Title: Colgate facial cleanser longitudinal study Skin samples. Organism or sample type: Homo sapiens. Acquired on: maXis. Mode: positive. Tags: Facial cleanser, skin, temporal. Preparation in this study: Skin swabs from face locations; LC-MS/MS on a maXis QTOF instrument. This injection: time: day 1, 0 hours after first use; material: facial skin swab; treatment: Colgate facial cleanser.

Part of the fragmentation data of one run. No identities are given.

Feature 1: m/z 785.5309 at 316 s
	[215.1248]=3
	[239.1738]=3
	[268.2641]=100
	[268.8005]=3
	[269.2678]=11
	[277.2002]=2
	[282.2523]=2
	[289.1750]=5
	[290.2203]=3
	[291.1962]=5
	[293.7498]=1
	[321.1375]=2
	[331.0917]=2
	[339.1985]=3
	[360.3029]=2
	[368.0522]=3
	[369.3076]=4
	[371.2837]=2
	[371.3261]=95
	[372.3296]=19
	[373.3307]=4
	[380.2385]=2
	[393.3438]=1
	[438.2105]=3
	[474.8370]=1
	[479.3241]=3
	[493.3132]=3
	[497.3679]=2
	[652.4008]=2
	[672.3258]=2
	[745.0480]=3
	[764.4197]=1
	[783.3641]=2
	[783.4598]=2

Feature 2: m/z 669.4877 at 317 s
	[99.0422]=2
	[161.0993]=3
	[173.0934]=4
	[177.1248]=2
	[179.1165]=3
	[187.1445]=3
	[199.0778]=3
	[214.1090]=4
	[251.1708]=3
	[255.1493]=3
	[265.1422]=3
	[268.2679]=4
	[269.2813]=3
	[271.1733]=3
	[279.1326]=2
	[290.2431]=14
	[335.2990]=10
	[336.3076]=4
	[343.1361]=4
	[369.1537]=4
	[393.3073]=100
	[394.3115]=28
	[396.9403]=2
	[427.2861]=3
	[447.2778]=3
	[489.3330]=11
	[571.3451]=7
	[572.3507]=2
	[591.3363]=3
	[593.3323]=2
	[605.3722]=3
	[607.4299]=2
	[609.3085]=4
	[633.5807]=2
	[655.4261]=3
	[669.4907]=3

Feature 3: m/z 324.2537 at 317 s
	[128.1174]=36
	[135.1238]=37
	[139.0780]=29
	[155.1228]=39
	[167.1900]=38
	[168.0611]=26
	[175.0955]=32
	[176.0922]=11
	[177.0946]=31
	[179.1720]=29
	[182.1540]=19
	[186.1670]=100
	[208.1067]=8
	[223.0762]=35
	[230.2556]=14
	[251.2366]=62
	[267.1337]=39
	[277.1476]=36
	[279.2442]=46

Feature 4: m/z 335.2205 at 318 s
	[165.1214]=10
	[211.1658]=18
	[288.1979]=15
	[319.1897]=14
	[333.2089]=12
	[335.2158]=100

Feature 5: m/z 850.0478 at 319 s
	[192.0963]=1
	[227.9256]=4
	[245.9345]=3
	[246.9212]=1
	[297.9409]=2
	[299.1303]=1
	[299.1652]=22
	[299.9203]=2
	[300.1717]=4
	[301.1624]=3
	[315.1245]=2
	[317.9390]=2
	[319.9397]=3
	[320.9202]=2
	[328.9704]=2
	[339.9413]=2
	[340.9253]=2
	[359.9438]=3
	[369.9552]=1
	[411.9355]=1
	[431.9567]=2
	[471.9724]=3
	[523.9614]=2
	[543.9626]=3
	[563.9777]=3
	[564.9536]=2
	[575.3593]=2
	[583.9633]=2
	[655.9743]=5
	[675.9774]=13
	[677.0020]=1
	[694.0008]=1
	[807.9987]=100
	[809.0048]=12
	[810.0087]=2
	[850.0451]=34

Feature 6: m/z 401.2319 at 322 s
	[89.0564]=8
	[107.0700]=60
	[108.0718]=10
	[124.9975]=4
	[125.0799]=6
	[151.0915]=8
	[163.0699]=7
	[164.1117]=4
	[175.0929]=4
	[175.1113]=8
	[187.0277]=62
	[191.1071]=4
	[199.2013]=6
	[231.0621]=5
	[242.1056]=7
	[245.2378]=5
	[257.1489]=5
	[261.2424]=100
	[262.2456]=10
	[277.1351]=5
	[283.2661]=6
	[291.2041]=3
	[305.2731]=18
	[306.2708]=9
	[309.1767]=5
	[315.2218]=8
	[319.1199]=5
	[321.2928]=8
	[329.1681]=4
	[341.1980]=67
	[342.2083]=5
	[344.1673]=5
	[361.1700]=19
	[379.1841]=11
	[397.1900]=6
	[399.2288]=4

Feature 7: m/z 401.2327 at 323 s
	[107.0696]=100
	[108.0690]=11
	[181.0996]=3
	[187.0287]=43
	[187.7772]=2
	[201.1462]=7
	[205.0418]=6
	[245.1388]=10
	[261.1970]=4
	[261.2394]=45
	[264.0678]=4
	[267.1631]=7
	[296.2927]=8
	[300.1571]=6
	[305.2712]=39
	[306.2717]=8
	[315.1205]=8
	[333.1357]=7
	[333.2400]=8
	[341.1962]=34
	[343.2020]=6
	[353.1471]=5
	[361.2375]=4
	[367.3358]=7
	[373.1671]=8
	[378.1921]=6
	[379.1813]=17
	[381.3210]=4
	[397.1925]=14

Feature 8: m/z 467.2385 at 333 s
	[101.0954]=2
	[102.9081]=2
	[135.0831]=3
	[150.1369]=4
	[165.0906]=2
	[198.0381]=3
	[209.1171]=3
	[211.1296]=2
	[221.1531]=1
	[229.1343]=1
	[247.1539]=2
	[248.1600]=2
	[252.1295]=2
	[269.2489]=2
	[273.1960]=2
	[299.0266]=2
	[305.2412]=2
	[327.2513]=100
	[328.2566]=11
	[343.2453]=4
	[344.2168]=3
	[361.2239]=2
	[379.2302]=1
	[387.2471]=2
	[407.2092]=47
	[408.2131]=10
	[409.2030]=3
	[411.3257]=2
	[423.1772]=9
	[424.1696]=9
	[429.1890]=7
	[439.2908]=2
	[442.1762]=1
	[443.1911]=1
	[449.2878]=1
	[465.2955]=1

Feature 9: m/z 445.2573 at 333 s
	[97.0970]=6
	[133.0861]=6
	[139.0744]=2
	[151.0966]=17
	[195.1235]=13
	[231.1334]=6
	[259.1175]=8
	[271.2025]=3
	[273.2142]=4
	[305.2690]=100
	[306.2712]=36
	[307.2692]=4
	[307.7402]=2
	[321.1487]=5
	[349.2980]=12
	[350.3071]=7
	[351.1511]=16
	[366.3261]=7
	[369.1603]=6
	[371.2460]=5
	[386.2324]=7
	[392.1784]=5
	[410.2661]=5
	[415.1972]=3
	[425.1840]=7
	[443.2056]=5
	[443.2448]=6
	[443.3131]=6

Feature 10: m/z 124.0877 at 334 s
	[123.0799]=14
	[123.4473]=8
	[124.0868]=100

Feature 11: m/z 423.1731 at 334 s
	[89.0621]=13
	[127.0756]=12
	[133.0849]=7
	[151.1165]=9
	[171.0614]=8
	[180.0853]=5
	[193.1273]=6
	[229.1478]=14
	[229.1923]=5
	[233.1224]=7
	[245.1493]=9
	[251.1952]=4
	[253.1458]=9
	[255.1613]=7
	[273.1744]=7
	[277.0908]=7
	[281.1833]=10
	[292.1934]=6
	[301.1308]=3
	[313.2020]=4
	[317.2010]=5
	[327.2533]=39
	[328.2641]=11
	[329.2611]=5
	[343.2206]=27
	[344.2231]=5
	[355.1243]=11
	[361.2214]=12
	[362.2364]=6
	[379.2328]=7
	[387.2736]=6
	[403.2536]=4
	[407.2094]=19
	[408.2163]=3
	[421.2232]=10
	[423.1710]=100

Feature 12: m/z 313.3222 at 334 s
	[95.0852]=2
	[111.0761]=4
	[123.1161]=7
	[141.0001]=3
	[149.0624]=16
	[150.0709]=5
	[186.2021]=1
	[189.1228]=10
	[193.1943]=6
	[204.9668]=4
	[211.1642]=3
	[259.0614]=7
	[259.2148]=5
	[266.2241]=4
	[268.0942]=4
	[268.2615]=47
	[269.2654]=16
	[272.3039]=2
	[277.2242]=3
	[293.2139]=9
	[293.6898]=3
	[294.2008]=3
	[295.2321]=5
	[296.2392]=7
	[311.2644]=7
	[313.3242]=100
